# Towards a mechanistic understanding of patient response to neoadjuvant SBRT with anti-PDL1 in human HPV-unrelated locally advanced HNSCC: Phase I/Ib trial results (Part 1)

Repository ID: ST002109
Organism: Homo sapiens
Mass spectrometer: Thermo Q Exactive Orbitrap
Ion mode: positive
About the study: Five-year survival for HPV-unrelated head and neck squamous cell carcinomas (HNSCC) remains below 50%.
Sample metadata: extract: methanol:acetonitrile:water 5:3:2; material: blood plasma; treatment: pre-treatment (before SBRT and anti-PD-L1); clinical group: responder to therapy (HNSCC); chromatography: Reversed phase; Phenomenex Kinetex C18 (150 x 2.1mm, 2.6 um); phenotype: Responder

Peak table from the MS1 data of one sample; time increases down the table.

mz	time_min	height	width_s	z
216.923	3.78	1.1e5	2	-
116.082	3.78	9.8e4	2	-
132.003	3.78	9.6e4	1	-
804.550	3.78	7.3e4	4	1
242.925	3.78	6.4e4	1	-
363.997	3.78	4.9e4	2	-
108.081	3.78	4.7e4	4	-
135.003	3.78	4.5e4	2	-
850.553	3.78	4.5e4	1	-
770.565	3.78	4.4e4	3	-
218.920	3.78	4.0e4	2	-
88.051	3.78	4.0e4	1	-
96.922	3.78	3.8e4	4	-
828.551	3.78	3.6e4	3	-
88.068	3.78	3.6e4	1	-
754.535	3.78	3.0e4	1	-
232.896	3.78	2.5e4	1	-
148.935	3.78	2.5e4	2	-
740.521	3.78	2.2e4	2	-
447.931	3.78	2.2e4	2	-
744.553	3.78	2.1e4	2	-
797.584	3.78	2.0e4	2	-
103.956	3.79	2.1e5	1	-
192.062	3.79	1.4e5	2	-
247.166	3.79	5.7e4	2	-
145.979	3.79	5.1e4	1	-
178.134	3.79	2.8e4	1	-
224.988	3.79	2.5e5	8	-
94.547	3.79	2.4e5	4	-
808.583	3.79	2.4e5	5	1
104.031	3.79	2.4e5	4	-
542.321	3.79	2.3e5	2	1
354.932	3.79	2.0e5	2	1
124.544	3.79	1.8e5	3	-
102.533	3.79	1.4e5	5	-
227.154	3.79	1.1e5	1	-
140.068	3.79	9.1e4	1	-
225.138	3.79	8.9e4	1	-
549.111	3.79	8.8e4	1	-
115.557	3.79	8.1e4	1	-
207.501	3.79	7.8e4	1	-
103.051	3.79	7.7e4	2	-
185.023	3.79	7.3e4	1	-
518.322	3.79	6.4e4	2	-
132.102	3.79	6.3e4	2	-
127.050	3.79	5.7e4	1	-
368.994	3.79	5.5e4	1	-
324.001	3.79	4.4e4	1	-
383.965	3.79	4.3e4	1	-
180.044	3.80	2.7e5	5	-
756.551	3.80	2.5e5	2	1
732.553	3.80	2.0e5	4	1
780.552	3.80	1.9e5	5	-
280.655	3.80	1.7e5	4	-
111.541	3.80	1.6e5	6	-
412.777	3.80	1.5e5	3	-
221.994	3.80	1.4e5	7	-
301.168	3.80	1.3e5	3	-
410.761	3.80	9.1e4	2	-
110.009	3.80	8.8e4	7	-
478.292	3.81	8.3e4	2	-
138.055	3.81	2.9e5	2	-
759.637	3.81	1.1e5	3	-
202.509	3.81	6.6e4	3	-
720.553	3.82	2.8e5	5	-
124.957	3.82	1.5e5	8	-
342.278	3.82	1.4e5	4	-
449.995	3.82	1.3e5	3	-
781.555	3.82	1.3e5	3	-
380.256	3.82	1.1e5	5	-
191.014	3.82	1.1e5	4	-
133.993	3.82	1.1e5	7	-
812.614	3.82	1.1e5	3	1
125.000	3.82	9.5e4	4	-
482.324	3.82	2.4e5	4	-
773.587	3.82	2.0e5	3	-
813.682	3.82	1.6e5	3	1
811.667	3.82	1.4e5	4	1
785.652	3.82	1.3e5	4	1
352.225	3.82	1.3e5	3	-
731.605	3.82	1.1e5	4	-
466.009	3.82	1.0e5	5	-
763.594	3.82	1.0e5	4	-
447.994	3.82	9.8e4	2	-
131.022	3.82	9.7e4	5	-
108.523	3.82	9.6e4	5	-
546.355	3.82	9.5e4	4	-
329.270	3.82	9.4e4	4	-
116.524	3.83	2.5e5	5	-
203.066	3.83	2.0e5	7	-
237.020	3.83	2.0e5	7	-
168.999	3.83	1.8e5	8	-
211.513	3.83	1.8e5	4	-
185.056	3.83	1.6e5	4	-
109.023	3.83	1.5e5	6	-
182.962	3.83	1.4e5	15	-
227.485	3.83	1.2e5	4	-
192.022	3.83	1.0e5	7	-
232.027	3.83	1.0e5	3	-
510.355	3.83	1.6e5	5	-
721.556	3.83	1.5e5	4	-
83.487	3.83	1.5e5	3	-
82.066	3.83	1.5e5	10	-
470.988	3.83	1.0e5	5	-
239.118	3.83	7.2e4	6	-
476.953	3.84	1.1e5	2	-
379.043	3.84	8.9e4	7	-
383.965	3.84	8.9e4	4	-
87.510	3.84	7.0e4	7	-
89.507	3.84	2.0e5	6	-
132.531	3.84	2.0e5	7	-
111.519	3.84	1.9e5	6	-
110.522	3.84	1.5e5	2	-
125.530	3.84	1.4e5	7	-
343.046	3.84	1.2e5	3	-
85.068	3.84	8.4e4	6	-
299.056	3.84	8.3e4	4	-
207.017	3.84	7.2e4	5	-
166.004	3.84	7.2e4	7	-
166.064	3.84	5.7e4	4	-
165.983	3.85	2.3e5	15	-
708.037	3.85	2.0e5	3	1
150.996	3.85	1.6e5	15	-
387.035	3.85	1.2e5	4	-
689.016	3.85	1.2e5	2	-
181.014	3.85	1.1e5	8	-
687.016	3.85	9.3e4	2	-
867.356	3.85	9.1e4	2	-
137.037	3.85	9.1e4	7	-
682.016	3.85	8.9e4	2	-
403.967	3.85	7.2e4	4	-
499.969	3.85	6.4e4	2	-
173.015	3.85	6.4e4	9	-
137.987	3.85	4.5e4	2	-
156.991	3.86	2.6e5	10	-
139.988	3.86	2.3e5	10	-
196.017	3.86	1.4e5	6	-
464.083	3.86	1.4e5	5	-
237.511	3.86	1.1e5	3	-
141.983	3.86	1.0e5	6	-
569.342	3.86	8.6e4	4	-
368.994	3.86	7.5e4	6	-
376.045	3.86	7.0e4	7	-
110.522	3.86	1.7e5	3	-
111.522	3.86	1.3e5	6	-
183.010	3.86	5.2e4	3	-
543.326	3.87	4.3e4	3	-
213.983	3.87	8.3e4	7	-
130.035	3.87	7.8e4	4	-
75.101	3.88	1.1e5	5	-
202.509	3.88	6.9e4	5	-
198.010	3.88	4.2e4	4	-
89.009	3.89	2.8e5	4	-
512.334	3.89	2.6e5	3	1
110.023	3.89	2.5e5	4	-
112.967	3.89	2.4e5	4	-
195.020	3.89	1.9e5	4	-
140.011	3.89	1.8e5	7	-
212.986	3.89	1.6e5	3	-
171.959	3.89	1.4e5	3	-
196.993	3.89	1.0e5	8	-
369.025	3.89	1.0e5	4	-
323.019	3.89	8.9e4	6	-
172.956	3.89	8.6e4	9	-
168.016	3.89	7.2e4	9	-
354.931	3.89	6.9e4	13	-
125.038	3.89	6.7e4	6	-
335.019	3.89	6.2e4	8	-
214.983	3.89	6.1e4	2	-
322.077	3.89	6.1e4	3	-
355.025	3.89	5.4e4	6	-
108.962	3.89	5.2e4	2	-
193.999	3.89	4.9e4	4	-
130.159	3.89	4.6e4	6	-
202.107	3.89	4.4e4	2	-
169.997	3.89	4.0e4	2	-
130.077	3.89	3.8e4	3	-
181.528	3.89	2.8e5	2	-
568.339	3.89	2.8e5	4	-
175.511	3.89	2.6e5	10	-
80.050	3.89	2.5e5	12	-
82.639	3.89	1.5e5	6	-
199.069	3.89	1.4e5	9	-
184.985	3.89	1.4e5	5	-
154.967	3.89	1.3e5	21	-
119.014	3.89	1.3e5	7	-
178.084	3.89	1.2e5	13	-
83.487	3.89	1.2e5	3	-
290.307	3.89	1.2e5	4	-
182.526	3.89	1.1e5	3	-
340.020	3.89	1.1e5	3	-
90.508	3.89	1.1e5	6	-
130.533	3.89	1.0e5	5	-
158.986	3.89	9.2e4	9	-
240.180	3.89	8.8e4	3	-
370.023	3.89	8.3e4	7	-
494.324	3.89	8.2e4	6	-
363.996	3.89	8.2e4	8	-
371.327	3.89	8.0e4	6	-
332.038	3.89	7.9e4	8	-
